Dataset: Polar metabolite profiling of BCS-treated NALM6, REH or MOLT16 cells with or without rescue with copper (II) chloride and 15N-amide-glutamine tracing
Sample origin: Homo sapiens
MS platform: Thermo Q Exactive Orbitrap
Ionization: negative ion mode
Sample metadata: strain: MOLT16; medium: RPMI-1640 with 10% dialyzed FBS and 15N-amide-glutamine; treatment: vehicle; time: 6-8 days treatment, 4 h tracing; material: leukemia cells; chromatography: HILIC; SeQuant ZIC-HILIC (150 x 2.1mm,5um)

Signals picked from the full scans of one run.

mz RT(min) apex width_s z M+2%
374.246 1.86 2.1e6 17 1 -
276.988 1.86 1.6e6 17 1 11
275.980 1.86 1.5e6 14 - -
447.135 1.86 1.0e6 13 1 -
259.985 1.86 8.6e5 16 - -
248.582 1.86 8.0e5 16 - -
224.003 1.86 7.9e5 19 - -
420.034 1.86 6.8e5 15 1 -
168.968 1.86 5.1e5 20 - -
257.990 1.86 3.8e5 13 - -
122.992 1.86 3.5e5 10 - -
410.979 1.86 3.3e5 16 - -
94.754 1.86 3.1e5 22 - -
857.612 1.86 2.6e5 28 - -
279.161 1.86 2.6e5 16 - -
154.986 1.86 2.5e5 7 - -
416.948 1.86 2.2e5 19 - -
193.161 1.86 2.1e5 13 - -
227.017 1.86 2.1e5 6 - -
784.537 1.86 1.9e5 9 - -
214.001 1.86 1.9e5 9 - -
265.158 1.86 1.7e5 10 - -
279.128 1.86 1.7e5 11 - -
253.218 1.86 1.7e5 13 - -
164.019 1.86 1.7e5 7 - -
288.016 1.86 1.6e5 12 - -
255.125 1.86 1.5e5 4 - -
422.959 1.87 4.1e5 16 - -
792.541 1.88 2.0e6 36 - -
378.987 1.88 9.6e5 19 - -
199.172 1.88 9.0e5 25 - -
794.553 1.88 7.7e5 44 1 -
241.073 1.88 7.6e5 13 2 -
379.205 1.88 4.7e5 5 - -
305.019 1.88 4.6e5 15 - -
423.230 1.88 4.4e5 10 - -
277.181 1.88 4.2e5 13 - -
752.558 1.88 3.5e5 26 - -
94.115 1.88 3.3e5 13 - -
225.011 1.88 2.4e5 9 - -
